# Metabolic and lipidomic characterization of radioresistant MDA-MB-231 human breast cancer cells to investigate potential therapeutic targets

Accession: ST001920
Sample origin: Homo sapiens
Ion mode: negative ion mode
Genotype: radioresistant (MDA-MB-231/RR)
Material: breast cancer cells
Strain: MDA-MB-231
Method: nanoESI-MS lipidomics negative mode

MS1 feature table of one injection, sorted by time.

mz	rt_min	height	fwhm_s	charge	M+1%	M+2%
641.2	0.51	2.7e3	4	-	-	-
1052.7	0.51	2.2e3	1	-	-	-
638.0	0.51	2.1e3	4	-	-	-
820.7	0.51	2.0e3	1	-	-	-
889.5	0.51	2.0e3	3	1	88	-
1098.8	0.51	1.9e3	2	-	-	-
575.5	0.51	1.9e3	1	-	-	-
815.8	0.51	1.8e3	2	-	-	-
570.2	0.51	1.6e3	1	-	-	-
813.3	0.51	1.4e3	1	-	-	-
1068.4	0.51	3.3e3	2	-	-	-
631.9	0.51	3.2e3	5	-	-	-
1058.2	0.51	2.5e3	2	-	-	-
883.7	0.51	2.4e3	1	-	-	-
656.1	0.51	2.1e3	4	-	-	-
625.1	0.51	2.1e3	2	-	-	-
620.2	0.51	2.0e3	1	-	-	-
1028.8	0.51	2.0e3	1	-	-	-
1080.1	0.51	1.9e3	2	1	76	-
1072.0	0.51	1.7e3	1	-	-	-
873.0	0.51	1.5e3	1	-	-	-
775.5	0.51	3.7e3	5	-	-	-
806.6	0.51	3.6e3	7	-	-	-
1059.7	0.51	3.0e3	6	1	74	-
694.5	0.51	2.3e3	4	-	-	-
1038.9	0.51	2.2e3	3	-	-	-
837.6	0.51	2.2e3	4	-	-	-
837.4	0.51	2.2e3	7	-	-	-
1094.5	0.51	2.0e3	2	-	-	-
1071.3	0.51	1.9e3	2	-	-	-
547.9	0.51	1.9e3	3	-	-	-
872.4	0.51	1.9e3	4	-	-	-
1016.6	0.51	1.7e3	2	-	-	-
570.4	0.51	1.7e3	1	-	-	-
774.5	0.51	3.5e3	3	-	-	-
1014.5	0.51	2.8e3	5	-	-	-
1042.6	0.51	2.5e3	7	1	80	-
601.1	0.51	2.5e3	4	-	-	-
1044.7	0.51	2.2e3	8	-	-	-
1030.1	0.51	2.0e3	4	-	-	-
782.1	0.51	1.9e3	3	-	-	-
986.5	0.51	1.8e3	2	-	-	-
580.4	0.52	3.5e3	4	-	-	-
888.6	0.52	3.1e3	4	1	63	-
812.5	0.52	3.0e3	4	-	-	-
642.1	0.52	2.8e3	5	1	58	-
846.4	0.52	2.6e3	8	-	-	-
659.1	0.52	2.3e3	9	-	-	-
620.1	0.52	2.2e3	6	-	-	-
1034.5	0.52	2.1e3	2	-	-	-
700.4	0.52	1.5e3	2	-	-	-
1111.8	0.52	1.4e3	1	-	-	-
803.3	0.52	1.3e3	2	-	-	-
1053.8	0.52	1.3e3	2	-	-	-
597.2	0.52	3.9e3	6	-	-	-
593.5	0.52	3.6e3	3	-	-	-
508.2	0.52	3.5e3	7	-	-	-
589.4	0.52	2.9e3	6	-	-	-
634.4	0.52	2.8e3	28	-	-	-
774.2	0.52	2.5e3	2	-	-	-
864.7	0.52	2.4e3	2	-	-	-
861.8	0.52	2.3e3	1	-	-	-
648.2	0.52	1.9e3	1	-	-	-
650.2	0.52	1.9e3	2	-	-	-
779.4	0.52	1.8e3	2	-	-	-
1095.4	0.52	1.7e3	2	-	-	-
656.7	0.52	1.7e3	1	-	-	-
581.4	0.52	2.9e3	3	-	-	-
859.6	0.52	2.1e3	3	-	-	-
654.0	0.52	2.1e3	4	-	-	-
654.3	0.52	2.0e3	3	-	-	-
629.7	0.52	1.6e3	1	-	-	-
833.0	0.52	3.3e3	6	-	-	-
810.6	0.52	3.3e3	4	-	-	-
626.2	0.52	3.1e3	7	-	-	-
641.7	0.52	3.1e3	16	-	-	-
1060.6	0.52	3.0e3	11	-	-	-
820.4	0.52	2.8e3	4	-	-	-
1012.7	0.52	2.7e3	3	1	73	-
742.7	0.52	2.4e3	1	-	-	-
625.2	0.52	2.4e3	7	-	-	-
404.2	0.52	2.3e3	2	-	-	-
604.4	0.52	2.3e3	3	-	-	-
1029.7	0.52	2.3e3	2	-	-	-
553.4	0.52	2.1e3	1	-	-	-
574.1	0.52	1.9e3	3	-	-	-
1106.5	0.52	1.9e3	1	-	-	-
658.6	0.52	1.8e3	3	-	-	-
1077.6	0.52	1.7e3	1	-	-	-
791.8	0.52	1.7e3	1	-	-	-
829.8	0.52	1.6e3	2	-	-	-
571.2	0.52	1.4e3	1	-	-	-
868.5	0.52	1.2e3	1	-	-	-
750.5	0.52	3.9e3	6	1	68	-
716.7	0.52	2.4e3	2	-	-	-
1063.2	0.52	2.1e3	1	-	-	-
772.5	0.52	2.1e3	5	-	-	-
1035.9	0.52	2.0e3	1	-	-	-
639.3	0.52	2.0e3	2	-	-	-
636.9	0.52	1.8e3	2	-	-	-
733.4	0.52	1.8e3	3	-	-	-
803.7	0.52	1.6e3	1	-	-	-
1055.5	0.52	1.5e3	1	-	-	-
909.3	0.52	1.5e3	1	-	-	-
835.4	0.53	3.7e3	2	-	-	-
540.1	0.53	3.0e3	5	-	-	-
745.5	0.53	2.9e3	8	-	-	-
842.3	0.53	2.3e3	1	-	-	-
765.6	0.53	2.2e3	2	-	-	-
636.1	0.53	2.1e3	4	-	-	-
762.9	0.53	2.0e3	1	-	-	-
525.3	0.53	2.0e3	1	-	-	-
840.5	0.53	1.8e3	2	1	84	-
1072.8	0.53	1.8e3	2	-	-	-
1094.7	0.53	1.7e3	3	-	-	-
745.3	0.53	1.5e3	1	-	-	-
556.3	0.53	3.1e3	11	-	-	-
833.9	0.53	3.1e3	13	-	-	-
553.2	0.53	2.7e3	5	-	-	-
591.6	0.53	2.6e3	3	-	-	-
1090.1	0.53	2.0e3	1	-	-	-
1047.0	0.53	1.9e3	1	-	-	-
771.8	0.53	1.9e3	6	-	-	-
873.5	0.53	1.9e3	4	-	-	-
814.2	0.53	1.8e3	2	-	-	-
620.4	0.53	1.6e3	1	-	-	-
1084.9	0.53	1.5e3	1	-	-	-
1012.0	0.53	1.4e3	1	-	-	-
511.0	0.53	3.6e3	8	-	-	-
631.0	0.53	3.3e3	12	-	-	-
816.5	0.53	3.3e3	7	-	-	-
865.5	0.53	3.0e3	5	-	-	-
1069.6	0.53	2.9e3	8	-	-	-
821.5	0.53	2.4e3	3	-	-	-
621.5	0.53	2.1e3	1	-	-	-
626.5	0.53	2.1e3	3	-	-	-
793.4	0.53	2.1e3	5	-	-	-
656.1	0.53	2.1e3	2	-	-	-
1092.7	0.53	2.0e3	1	1	95	-
1056.8	0.53	1.8e3	5	-	-	-
793.6	0.53	1.7e3	1	-	-	-
837.8	0.53	1.6e3	1	-	-	-
575.1	0.53	1.5e3	2	-	-	-
911.8	0.53	1.3e3	1	-	-	-
762.2	0.53	3.6e3	7	-	-	-
566.7	0.53	3.5e3	2	-	-	-
1085.5	0.53	2.8e3	6	1	60	-
640.4	0.53	2.8e3	3	-	-	-
1089.7	0.53	2.5e3	5	-	-	-
579.6	0.53	2.5e3	3	-	-	-
871.6	0.53	2.0e3	1	-	-	-
1089.4	0.53	1.8e3	1	-	-	-
1080.4	0.53	1.7e3	2	-	-	-
830.4	0.53	1.6e3	6	-	-	-
559.5	0.54	3.7e3	4	-	-	-
773.8	0.54	2.4e3	4	-	-	-
1037.1	0.54	2.3e3	3	-	-	-
1044.7	0.54	2.2e3	2	-	-	-
1063.7	0.54	2.2e3	1	-	-	-
766.8	0.54	2.1e3	1	-	-	-
638.3	0.54	2.1e3	4	-	-	-
1090.3	0.54	1.9e3	1	-	-	-
781.4	0.54	1.8e3	4	-	-	-
1071.9	0.54	1.8e3	2	-	-	-
484.5	0.54	1.7e3	1	-	-	-
875.8	0.54	1.5e3	1	-	-	-
603.1	0.54	1.5e3	1	-	-	-
775.6	0.54	3.7e3	8	-	-	-
510.3	0.54	3.3e3	13	-	-	-
628.3	0.54	3.2e3	5	-	-	-
832.3	0.54	2.5e3	2	-	-	-
644.1	0.54	2.4e3	2	-	-	-
1079.9	0.54	2.3e3	1	-	-	-
1015.3	0.54	2.2e3	2	-	-	-
1042.9	0.54	2.0e3	1	1	82	-
884.4	0.54	2.0e3	2	-	-	-
838.6	0.54	2.0e3	2	-	-	-
619.4	0.54	1.8e3	2	-	-	-
732.4	0.54	1.8e3	1	-	-	-
573.0	0.54	1.7e3	2	-	-	-
642.9	0.54	1.7e3	4	-	-	-
1113.4	0.54	1.5e3	1	-	-	-
1074.7	0.54	1.3e3	1	-	-	-
749.5	0.54	3.6e3	1	-	-	-
551.5	0.54	3.3e3	3	-	-	-
744.7	0.54	3.3e3	6	1	51	-
833.4	0.54	3.1e3	11	-	-	-
533.1	0.54	2.7e3	15	-	-	-
627.3	0.54	2.6e3	4	-	-	-
836.7	0.54	2.2e3	1	-	-	-
1097.4	0.54	2.1e3	1	1	67	-
1086.8	0.54	2.0e3	2	-	-	-
757.2	0.54	1.9e3	3	-	-	-
746.8	0.54	1.9e3	2	-	-	-
773.4	0.54	1.8e3	1	-	-	-
774.5	0.54	3.8e3	4	-	-	-
1041.3	0.54	3.1e3	13	1	69	-
744.5	0.54	2.7e3	4	-	-	-
817.9	0.54	2.6e3	1	-	-	-
764.3	0.54	2.3e3	4	-	-	-
1028.4	0.54	2.3e3	3	1	102	-
1070.5	0.54	2.3e3	1	-	-	-
656.3	0.54	1.9e3	1	-	-	-
1034.7	0.54	1.8e3	2	-	-	-
1078.2	0.54	1.7e3	3	-	-	-
1074.1	0.54	1.7e3	1	-	-	-
1034.9	0.54	1.7e3	1	-	-	-
802.5	0.54	1.5e3	1	-	-	-
539.5	0.54	3.8e3	1	-	-	-
1065.1	0.54	3.1e3	16	-	-	-
843.4	0.54	2.9e3	2	-	-	-
778.6	0.54	2.7e3	6	-	-	-
623.2	0.54	2.5e3	8	-	-	-
1013.3	0.54	2.2e3	4	-	-	-
1013.8	0.54	2.1e3	3	-	-	-
548.1	0.54	2.0e3	4	-	-	-
1057.6	0.54	2.0e3	3	-	-	-
533.7	0.54	2.0e3	1	-	-	-
1028.7	0.54	1.8e3	1	-	-	-
1045.9	0.54	1.8e3	2	-	-	-
875.2	0.54	1.6e3	1	-	-	-
1047.7	0.54	1.5e3	3	-	-	-
581.4	0.55	3.0e3	6	-	-	-
1031.1	0.55	2.3e3	1	-	-	-
817.4	0.55	2.3e3	5	-	-	-
1045.5	0.55	2.1e3	2	-	-	-
1077.8	0.55	1.9e3	1	-	-	-
644.2	0.55	1.9e3	6	-	-	-
874.7	0.55	1.9e3	2	-	-	-
1111.2	0.55	1.8e3	1	-	-	-
1084.5	0.55	1.5e3	1	-	-	-
551.2	0.55	3.7e3	5	-	-	-
836.5	0.55	3.6e3	4	1	66	-
766.5	0.55	3.0e3	8	-	-	-
1068.3	0.55	3.0e3	13	-	-	-
1087.0	0.55	2.9e3	12	1	95	-
1039.2	0.55	2.4e3	6	-	-	-
605.7	0.55	2.4e3	2	-	-	-
742.7	0.55	2.3e3	1	-	-	-
1054.3	0.55	2.1e3	2	-	-	-
1061.2	0.55	2.1e3	2	-	-	-
1090.6	0.55	1.9e3	5	-	-	-
635.0	0.55	3.0e3	13	1	56	-
777.6	0.55	2.7e3	4	-	-	-
861.4	0.55	2.6e3	3	-	-	-
819.0	0.55	2.5e3	2	-	-	-
635.5	0.55	2.4e3	2	-	-	-
648.1	0.55	2.3e3	5	-	-	-
622.3	0.55	2.2e3	3	-	-	-
1056.0	0.55	2.2e3	2	-	-	-
1070.1	0.55	2.1e3	1	-	-	-
622.1	0.55	1.9e3	2	-	-	-
804.2	0.55	1.9e3	1	-	-	-
575.2	0.55	1.8e3	3	-	-	-
1079.5	0.55	1.8e3	2	-	-	-
1050.1	0.55	1.6e3	1	-	-	-
1053.2	0.55	1.4e3	2	-	-	-
762.6	0.55	3.5e3	5	-	-	-
1066.3	0.55	3.5e3	5	-	-	-
606.2	0.55	3.3e3	2	-	-	-
846.5	0.55	2.6e3	10	-	-	-
628.2	0.55	2.5e3	3	-	-	-
655.9	0.55	2.5e3	2	-	-	-
816.4	0.55	2.4e3	6	-	-	-
1032.8	0.55	2.3e3	5	-	-	-
604.5	0.55	2.2e3	2	-	-	-
548.4	0.55	2.1e3	2	-	-	-
650.1	0.55	1.9e3	1	-	-	-
812.2	0.55	1.9e3	1	-	-	-
639.0	0.55	1.8e3	1	-	-	-
1076.2	0.55	1.8e3	1	-	-	-
1046.3	0.55	1.7e3	1	-	-	-
1040.5	0.55	3.8e3	6	-	-	-
600.1	0.55	3.7e3	13	-	-	-
1068.4	0.55	3.4e3	8	-	-	-
625.1	0.55	2.6e3	4	-	-	-
751.5	0.55	2.6e3	1	-	-	-
1056.6	0.55	1.6e3	1	-	-	-
511.8	0.55	1.5e3	1	-	-	-
645.5	0.55	1.2e3	1	-	-	-
550.4	0.56	3.9e3	3	-	-	-
594.8	0.56	3.4e3	2	-	-	-
862.6	0.56	2.8e3	8	-	-	-
404.2	0.56	2.3e3	3	-	-	-
1062.2	0.56	2.1e3	2	-	-	-
1082.5	0.56	2.1e3	1	1	96	-
745.7	0.56	1.9e3	1	-	-	-
554.2	0.56	1.9e3	2	-	-	-
1035.4	0.56	1.9e3	1	-	-	-
1091.6	0.56	1.9e3	2	-	-	-
1057.2	0.56	1.7e3	2	-	-	-
643.2	0.56	1.7e3	1	-	-	-
837.1	0.56	1.5e3	1	-	-	-
1055.4	0.56	1.5e3	1	-	-	-
1068.2	0.56	3.1e3	7	-	-	-
844.5	0.56	2.9e3	8	-	-	-
1042.0	0.56	2.7e3	1	1	60	-
1011.5	0.56	2.0e3	1	-	-	-
1052.5	0.56	2.0e3	2	-	-	-
716.8	0.56	1.7e3	2	-	-	-
646.2	0.56	1.7e3	5	-	-	-
660.0	0.56	1.7e3	2	-	-	-
484.2	0.56	1.6e3	1	-	-	-
1028.0	0.56	1.6e3	1	-	-	-
554.9	0.56	1.5e3	1	-	-	-
603.8	0.56	1.4e3	1	-	-	-
721.6	0.56	3.9e3	6	1	74	-
1066.7	0.56	3.6e3	2	-	-	-
719.7	0.56	3.3e3	2	1	67	-
792.4	0.56	3.0e3	4	-	-	-
791.4	0.56	2.8e3	9	-	-	-
636.9	0.56	2.8e3	9	-	-	-
839.5	0.56	2.4e3	4	-	-	-
635.1	0.56	2.2e3	14	-	-	-
636.4	0.56	2.1e3	5	-	-	-
1086.6	0.56	2.1e3	4	-	-	-
1095.5	0.56	2.0e3	3	-	-	-
805.4	0.56	3.6e3	2	-	-	-
640.0	0.56	3.1e3	8	-	-	-
533.9	0.56	3.0e3	6	-	-	-
1063.8	0.56	2.5e3	3	-	-	-
751.5	0.56	2.5e3	5	-	-	-
1030.7	0.56	2.4e3	5	-	-	-
625.9	0.56	2.1e3	1	-	-	-
1095.0	0.56	1.8e3	1	-	-	-
847.5	0.56	1.7e3	2	-	-	-
605.0	0.56	2.9e3	4	-	-	-
1030.4	0.56	2.6e3	4	-	-	-
1089.2	0.56	2.4e3	5	-	-	-
866.5	0.56	2.2e3	2	-	-	-
622.6	0.56	2.1e3	3	-	-	-
655.4	0.56	1.9e3	1	-	-	-
794.6	0.56	1.8e3	2	-	-	-
746.3	0.56	1.8e3	2	-	-	-
534.2	0.57	3.9e3	6	-	-	-
593.2	0.57	3.7e3	5	-	-	-
1062.4	0.57	3.1e3	8	-	-	-
758.6	0.57	2.9e3	4	-	-	-
774.7	0.57	2.8e3	2	-	-	-
508.5	0.57	2.4e3	3	-	-	-
641.7	0.57	2.3e3	3	-	-	-
604.1	0.57	2.2e3	2	-	-	-
889.5	0.57	2.1e3	2	1	76	-
512.5	0.57	2.0e3	1	-	-	-
803.4	0.57	2.0e3	1	-	-	-
871.5	0.57	1.8e3	1	-	-	-
693.8	0.57	1.8e3	1	-	-	-
552.1	0.57	3.9e3	7	-	-	-
1040.7	0.57	3.0e3	2	-	-	-
720.6	0.57	2.8e3	4	-	-	-
533.4	0.57	2.4e3	5	-	-	-
911.6	0.57	2.3e3	9	-	-	-
1012.7	0.57	2.2e3	1	-	-	-
629.1	0.57	2.2e3	1	-	-	-
639.3	0.57	2.2e3	3	-	-	-
764.7	0.57	2.0e3	2	-	-	-
763.3	0.57	2.0e3	5	-	-	-
619.2	0.57	2.0e3	1	-	-	-
1054.6	0.57	1.9e3	5	-	-	-
814.0	0.57	1.7e3	2	-	-	-
1113.0	0.57	1.6e3	1	-	-	-
913.7	0.57	1.6e3	2	-	-	-
1048.5	0.57	1.5e3	1	-	-	-
1080.6	0.57	1.4e3	1	-	-	-
569.1	0.57	3.0e3	9	-	-	-
836.2	0.57	2.6e3	1	-	-	-
656.2	0.57	2.4e3	2	-	-	-
817.5	0.57	2.3e3	7	-	-	-
773.3	0.57	2.2e3	2	-	-	-
637.9	0.57	1.9e3	2	-	-	-
1057.8	0.57	1.9e3	1	-	-	-
1059.2	0.57	1.6e3	1	-	-	-
867.3	0.57	1.5e3	1	-	-	-
722.6	0.57	3.9e3	5	1	37	-
588.8	0.57	3.3e3	6	-	-	-
810.6	0.57	3.2e3	3	-	-	-
640.8	0.57	3.1e3	9	-	-	-
864.6	0.57	3.1e3	6	1	57	-
862.0	0.57	2.4e3	1	-	-	-
658.7	0.57	2.4e3	3	-	-	-
772.7	0.57	2.0e3	4	-	-	-
768.5	0.57	1.9e3	2	-	-	-
511.9	0.57	1.9e3	1	-	-	-
554.4	0.57	1.7e3	3	-	-	-
1076.3	0.57	1.6e3	1	-	-	-
606.0	0.58	3.4e3	4	-	-	-
577.2	0.58	3.4e3	3	-	-	-
636.2	0.58	2.9e3	6	-	-	-
844.5	0.58	2.7e3	2	-	-	-
1042.6	0.58	2.7e3	10	-	-	-
642.2	0.58	2.6e3	2	-	-	-
802.4	0.58	2.5e3	3	-	-	-
745.5	0.58	2.4e3	3	-	-	-
1046.6	0.58	2.0e3	2	-	-	-
507.0	0.58	1.9e3	4	-	-	-
1091.8	0.58	1.8e3	2	-	-	-
1080.8	0.58	1.8e3	1	-	-	-
658.1	0.58	1.7e3	2	-	-	-
589.6	0.58	3.2e3	1	-	-	-
806.4	0.58	3.2e3	7	-	-	-
